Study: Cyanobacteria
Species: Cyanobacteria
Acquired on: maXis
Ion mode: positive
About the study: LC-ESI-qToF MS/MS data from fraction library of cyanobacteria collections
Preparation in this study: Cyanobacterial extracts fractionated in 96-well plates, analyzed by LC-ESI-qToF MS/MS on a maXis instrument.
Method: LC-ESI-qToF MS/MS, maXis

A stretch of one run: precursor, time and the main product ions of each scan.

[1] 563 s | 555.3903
> productMz:224.0603 | height:0.19
> productMz:330.2423 | height:0.13
> productMz:336.1850 | height:0.26
> productMz:367.2071 | height:1.00
> productMz:368.2101 | height:0.78
> productMz:399.1946 | height:0.23
> productMz:400.1953 | height:0.21
> productMz:428.3125 | height:0.15
> productMz:454.2604 | height:0.16
> productMz:466.2890 | height:0.62
> productMz:467.2907 | height:0.26
> productMz:479.3372 | height:0.22
> productMz:553.2838 | height:0.22
> productMz:555.3885 | height:0.33

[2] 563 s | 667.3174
> productMz:226.9512 | height:0.06
> productMz:491.6544 | height:0.09
> productMz:502.2334 | height:0.06
> productMz:503.2434 | height:0.07
> productMz:504.2558 | height:0.09
> productMz:521.2563 | height:0.07
> productMz:565.2448 | height:0.68
> productMz:566.2422 | height:0.40
> productMz:567.2554 | height:0.15
> productMz:621.2751 | height:0.05
> productMz:664.4301 | height:0.21
> productMz:664.9404 | height:0.12
> productMz:665.4471 | height:0.06
> productMz:667.3123 | height:1.00

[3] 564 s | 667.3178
> productMz:494.2723 | height:0.07
> productMz:503.2411 | height:0.06
> productMz:504.2435 | height:0.07
> productMz:521.2494 | height:0.07
> productMz:547.2430 | height:0.07
> productMz:548.2344 | height:0.05
> productMz:565.2467 | height:0.93
> productMz:566.2462 | height:0.38
> productMz:567.2472 | height:0.11
> productMz:568.2358 | height:0.05
> productMz:621.2700 | height:0.05
> productMz:664.4359 | height:0.11
> productMz:665.4477 | height:0.10
> productMz:667.3137 | height:1.00

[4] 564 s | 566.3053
> productMz:362.2136 | height:0.08
> productMz:362.9291 | height:0.07
> productMz:381.1823 | height:1.00
> productMz:382.1855 | height:0.37
> productMz:383.1776 | height:0.48
> productMz:384.1865 | height:0.07
> productMz:385.1841 | height:0.07
> productMz:413.1735 | height:0.22
> productMz:415.1761 | height:0.10
> productMz:430.9140 | height:0.06
> productMz:444.2827 | height:0.07
> productMz:480.2668 | height:0.12
> productMz:482.2700 | height:0.07
> productMz:563.3611 | height:0.07

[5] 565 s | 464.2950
> productMz:125.0745 | height:0.11
> productMz:215.1218 | height:0.11
> productMz:242.2838 | height:0.10
> productMz:306.2053 | height:0.17
> productMz:312.2891 | height:0.18
> productMz:362.2937 | height:0.10
> productMz:379.1903 | height:0.10
> productMz:428.3068 | height:0.12
> productMz:432.3631 | height:0.13
> productMz:446.4376 | height:0.31
> productMz:446.4987 | height:0.10
> productMz:461.2888 | height:0.20
> productMz:462.2937 | height:0.11
> productMz:464.2890 | height:1.00

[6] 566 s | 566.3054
> productMz:362.9223 | height:0.10
> productMz:381.1833 | height:1.00
> productMz:382.1892 | height:0.22
> productMz:383.1806 | height:0.56
> productMz:384.1776 | height:0.14
> productMz:413.1760 | height:0.16
> productMz:414.1937 | height:0.10
> productMz:416.1773 | height:0.10
> productMz:419.2801 | height:0.07
> productMz:480.2609 | height:0.20
> productMz:481.2694 | height:0.08
> productMz:482.2622 | height:0.07
> productMz:563.4176 | height:0.09
> productMz:564.3885 | height:0.09

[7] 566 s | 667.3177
> productMz:319.1904 | height:0.12
> productMz:367.2318 | height:0.12
> productMz:447.2895 | height:0.11
> productMz:494.2650 | height:0.11
> productMz:504.2530 | height:0.15
> productMz:548.3978 | height:0.13
> productMz:564.1757 | height:0.12
> productMz:565.2448 | height:1.00
> productMz:566.2439 | height:0.45
> productMz:568.2523 | height:0.16
> productMz:635.9161 | height:0.12
> productMz:664.4373 | height:0.26
> productMz:664.4990 | height:0.18
> productMz:667.3130 | height:0.62

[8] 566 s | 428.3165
> productMz:130.1586 | height:0.46
> productMz:184.1679 | height:0.13
> productMz:198.1866 | height:0.14
> productMz:226.9521 | height:0.46
> productMz:266.2512 | height:0.33
> productMz:267.2507 | height:0.18
> productMz:280.2646 | height:0.13
> productMz:284.2639 | height:0.19
> productMz:285.2659 | height:0.15
> productMz:296.2650 | height:0.13
> productMz:392.3890 | height:1.00
> productMz:393.3926 | height:0.35
> productMz:408.3824 | height:0.38
> productMz:409.3835 | height:0.20

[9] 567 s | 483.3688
> productMz:214.0347 | height:0.06
> productMz:256.2630 | height:0.06
> productMz:296.2990 | height:0.08
> productMz:305.1827 | height:0.05
> productMz:338.3065 | height:0.09
> productMz:339.3061 | height:0.06
> productMz:340.3213 | height:0.06
> productMz:462.4341 | height:0.06
> productMz:463.4336 | height:0.06
> productMz:480.4296 | height:0.06
> productMz:480.5460 | height:0.21
> productMz:481.3494 | height:0.93
> productMz:481.5522 | height:0.16
> productMz:483.3651 | height:1.00

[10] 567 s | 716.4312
> productMz:99.0796 | height:0.08
> productMz:142.9393 | height:0.07
> productMz:158.9718 | height:0.06
> productMz:226.9496 | height:0.10
> productMz:244.0949 | height:0.06
> productMz:302.2075 | height:0.06
> productMz:307.2580 | height:0.06
> productMz:348.0835 | height:0.06
> productMz:461.2593 | height:0.11
> productMz:493.4031 | height:0.06
> productMz:666.2562 | height:0.06
> productMz:713.4416 | height:0.09
> productMz:714.4363 | height:0.07
> productMz:716.4256 | height:1.00

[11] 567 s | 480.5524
> productMz:189.1674 | height:0.15
> productMz:225.0457 | height:0.13
> productMz:296.2980 | height:0.19
> productMz:297.3022 | height:0.14
> productMz:311.2964 | height:0.16
> productMz:338.3032 | height:1.00
> productMz:339.3116 | height:0.41
> productMz:430.3549 | height:0.13
> productMz:457.3105 | height:0.16
> productMz:462.4398 | height:0.29
> productMz:477.3938 | height:0.17
> productMz:478.3951 | height:0.22
> productMz:478.5315 | height:0.18
> productMz:480.5459 | height:0.93

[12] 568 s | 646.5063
> productMz:162.1405 | height:0.10
> productMz:165.0444 | height:0.11
> productMz:180.1077 | height:0.09
> productMz:389.3081 | height:0.11
> productMz:392.3923 | height:0.09
> productMz:419.2961 | height:0.09
> productMz:586.4636 | height:0.09
> productMz:602.4673 | height:0.13
> productMz:613.4557 | height:0.11
> productMz:642.4832 | height:0.13
> productMz:643.4077 | height:0.16
> productMz:644.4114 | height:0.11
> productMz:644.4772 | height:0.28
> productMz:646.5013 | height:1.00

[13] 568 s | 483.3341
> productMz:186.1854 | height:0.06
> productMz:228.2302 | height:0.08
> productMz:296.3388 | height:0.05
> productMz:338.3069 | height:0.14
> productMz:339.3043 | height:0.10
> productMz:405.7161 | height:0.05
> productMz:450.2535 | height:0.05
> productMz:480.4468 | height:0.08
> productMz:480.5197 | height:0.15
> productMz:480.5504 | height:0.24
> productMz:481.3488 | height:0.97
> productMz:481.5178 | height:0.15
> productMz:481.5510 | height:0.34
> productMz:483.3314 | height:1.00

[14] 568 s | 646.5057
> productMz:133.1040 | height:0.08
> productMz:138.1393 | height:0.06
> productMz:433.9955 | height:0.06
> productMz:517.3016 | height:0.06
> productMz:518.7645 | height:0.07
> productMz:572.7683 | height:0.06
> productMz:581.2619 | height:0.06
> productMz:590.1273 | height:0.06
> productMz:602.4997 | height:0.11
> productMz:611.4398 | height:0.08
> productMz:617.4879 | height:0.06
> productMz:643.4738 | height:0.08
> productMz:644.4852 | height:0.09
> productMz:646.5048 | height:1.00

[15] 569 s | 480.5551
> productMz:119.1016 | height:0.09
> productMz:256.2691 | height:0.13
> productMz:257.3075 | height:0.10
> productMz:283.2691 | height:0.16
> productMz:284.2968 | height:0.10
> productMz:324.1816 | height:0.12
> productMz:338.1472 | height:0.11
> productMz:338.3094 | height:0.31
> productMz:339.3102 | height:0.11
> productMz:385.1931 | height:0.10
> productMz:394.8244 | height:0.10
> productMz:477.3229 | height:0.22
> productMz:478.9301 | height:0.12
> productMz:480.5484 | height:1.00

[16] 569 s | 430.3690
> productMz:155.1586 | height:0.06
> productMz:166.0917 | height:0.08
> productMz:193.0848 | height:0.07
> productMz:194.0815 | height:0.06
> productMz:223.1396 | height:0.06
> productMz:226.9514 | height:0.16
> productMz:239.9101 | height:0.06
> productMz:282.3108 | height:0.06
> productMz:309.2776 | height:0.06
> productMz:318.2155 | height:0.06
> productMz:389.3478 | height:0.06
> productMz:393.3895 | height:0.08
> productMz:427.3119 | height:0.07
> productMz:430.3676 | height:1.00

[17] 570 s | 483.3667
> productMz:145.0549 | height:0.05
> productMz:242.2928 | height:0.07
> productMz:280.9048 | height:0.05
> productMz:338.3098 | height:0.06
> productMz:339.2345 | height:0.06
> productMz:412.0931 | height:0.06
> productMz:469.3457 | height:0.05
> productMz:470.2859 | height:0.07
> productMz:480.5104 | height:0.21
> productMz:480.5491 | height:0.46
> productMz:481.3501 | height:1.00
> productMz:481.5224 | height:0.19
> productMz:481.5542 | height:0.20
> productMz:483.3633 | height:0.99

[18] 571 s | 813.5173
> productMz:167.0726 | height:0.06
> productMz:171.0230 | height:0.06
> productMz:315.2053 | height:0.06
> productMz:412.2668 | height:0.07
> productMz:430.3506 | height:0.10
> productMz:477.1589 | height:0.08
> productMz:623.4141 | height:0.07
> productMz:743.5102 | height:0.07
> productMz:777.4940 | height:0.08
> productMz:809.5120 | height:0.08
> productMz:810.8935 | height:0.07
> productMz:811.5127 | height:0.13
> productMz:811.5571 | height:0.12
> productMz:813.5113 | height:1.00

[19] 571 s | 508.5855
> productMz:144.8488 | height:0.08
> productMz:155.0890 | height:0.07
> productMz:183.1783 | height:0.08
> productMz:199.0946 | height:0.08
> productMz:256.2614 | height:0.07
> productMz:279.3062 | height:0.07
> productMz:374.8787 | height:0.07
> productMz:437.2386 | height:0.07
> productMz:441.8984 | height:0.07
> productMz:464.5042 | height:0.09
> productMz:465.8131 | height:0.07
> productMz:506.2771 | height:0.07
> productMz:506.5323 | height:0.07
> productMz:508.5834 | height:1.00

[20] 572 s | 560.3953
> productMz:143.0489 | height:0.04
> productMz:176.1404 | height:0.05
> productMz:291.0703 | height:0.05
> productMz:335.0915 | height:0.04
> productMz:387.2588 | height:0.04
> productMz:388.2570 | height:0.04
> productMz:434.2235 | height:0.04
> productMz:461.2469 | height:0.05
> productMz:473.2252 | height:0.04
> productMz:542.9836 | height:0.04
> productMz:557.4048 | height:0.10
> productMz:558.4033 | height:0.15
> productMz:558.4817 | height:0.06
> productMz:560.3941 | height:1.00

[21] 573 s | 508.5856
> productMz:167.0727 | height:0.13
> productMz:176.1087 | height:0.10
> productMz:220.9513 | height:0.11
> productMz:239.0818 | height:0.09
> productMz:299.1095 | height:0.09
> productMz:300.1187 | height:0.11
> productMz:360.3178 | height:0.14
> productMz:363.1486 | height:0.10
> productMz:397.8469 | height:0.09
> productMz:452.0244 | height:0.09
> productMz:473.3507 | height:0.09
> productMz:489.2180 | height:0.11
> productMz:506.3498 | height:0.10
> productMz:508.5797 | height:1.00

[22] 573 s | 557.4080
> productMz:201.1722 | height:0.78
> productMz:212.0513 | height:0.70
> productMz:288.9240 | height:0.89
> productMz:304.2417 | height:0.73
> productMz:352.8930 | height:0.77
> productMz:387.2549 | height:0.91
> productMz:449.2797 | height:0.69
> productMz:537.4338 | height:0.76
> productMz:538.3975 | height:1.00
> productMz:538.4907 | height:0.72
> productMz:553.8811 | height:0.95
> productMz:555.2558 | height:0.72
> productMz:555.3622 | height:0.91
> productMz:555.8702 | height:0.88

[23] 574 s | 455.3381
> productMz:147.0535 | height:0.08
> productMz:211.2063 | height:0.06
> productMz:229.1090 | height:0.07
> productMz:229.1421 | height:0.06
> productMz:251.1245 | height:0.07
> productMz:301.2058 | height:0.07
> productMz:310.1813 | height:0.06
> productMz:343.2563 | height:0.07
> productMz:356.1791 | height:0.06
> productMz:386.2682 | height:0.06
> productMz:392.3891 | height:0.06
> productMz:425.2401 | height:0.06
> productMz:452.5072 | height:0.08
> productMz:455.3359 | height:1.00

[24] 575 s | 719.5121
> productMz:107.9696 | height:0.02
> productMz:136.1261 | height:0.02
> productMz:191.1268 | height:0.02
> productMz:226.9519 | height:0.03
> productMz:251.1212 | height:0.02
> productMz:433.2334 | height:0.02
> productMz:460.2278 | height:0.02
> productMz:461.2214 | height:0.02
> productMz:480.5560 | height:0.02
> productMz:697.3776 | height:0.02
> productMz:715.5333 | height:0.02
> productMz:716.4282 | height:0.26
> productMz:717.4264 | height:0.13
> productMz:719.5081 | height:1.00

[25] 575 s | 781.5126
> productMz:185.0424 | height:0.10
> productMz:226.9527 | height:0.12
> productMz:301.0878 | height:0.15
> productMz:329.1194 | height:0.10
> productMz:349.2338 | height:0.10
> productMz:425.2154 | height:0.11
> productMz:541.3004 | height:0.16
> productMz:555.3057 | height:0.16
> productMz:597.3539 | height:0.10
> productMz:646.5049 | height:0.10
> productMz:693.4149 | height:0.36
> productMz:694.4200 | height:0.09
> productMz:695.4230 | height:0.15
> productMz:781.5090 | height:1.00

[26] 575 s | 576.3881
> productMz:138.0926 | height:0.12
> productMz:313.1707 | height:0.12
> productMz:412.2594 | height:0.12
> productMz:414.2596 | height:0.13
> productMz:439.7685 | height:0.12
> productMz:494.7528 | height:0.11
> productMz:507.3641 | height:0.19
> productMz:519.2362 | height:0.11
> productMz:573.3117 | height:0.17
> productMz:573.3956 | height:0.11
> productMz:573.4880 | height:0.15
> productMz:573.9024 | height:0.16
> productMz:574.4109 | height:0.13
> productMz:576.3874 | height:1.00

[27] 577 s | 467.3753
> productMz:429.2514 | height:0.01
> productMz:467.3725 | height:1.00

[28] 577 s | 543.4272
> productMz:173.1606 | height:0.03
> productMz:179.1400 | height:0.03
> productMz:235.1235 | height:0.03
> productMz:297.1789 | height:0.03
> productMz:299.2337 | height:0.03
> productMz:317.1625 | height:0.03
> productMz:325.3509 | height:0.03
> productMz:347.1567 | height:0.03
> productMz:415.1411 | height:0.03
> productMz:429.2832 | height:0.03
> productMz:540.3601 | height:0.04
> productMz:540.8580 | height:0.03
> productMz:541.3726 | height:0.05
> productMz:543.4247 | height:1.00

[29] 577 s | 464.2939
> productMz:242.2883 | height:0.43
> productMz:278.2110 | height:0.73
> productMz:294.2362 | height:0.35
> productMz:300.1431 | height:0.40
> productMz:301.9453 | height:0.38
> productMz:311.2959 | height:1.00
> productMz:312.2936 | height:0.77
> productMz:313.3011 | height:0.36
> productMz:342.6888 | height:0.38
> productMz:416.9635 | height:0.42
> productMz:445.3932 | height:0.58
> productMz:446.3939 | height:0.58
> productMz:454.8297 | height:0.42
> productMz:462.3937 | height:0.37

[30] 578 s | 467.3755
> productMz:118.0333 | height:0.01
> productMz:226.9574 | height:0.01
> productMz:242.2878 | height:0.01
> productMz:243.1570 | height:0.01
> productMz:243.2830 | height:0.01
> productMz:244.0887 | height:0.01
> productMz:254.2078 | height:0.01
> productMz:284.3033 | height:0.01
> productMz:389.3474 | height:0.01
> productMz:424.1977 | height:0.01
> productMz:455.3128 | height:0.01
> productMz:460.9965 | height:0.01
> productMz:465.3285 | height:0.01
> productMz:467.3719 | height:1.00
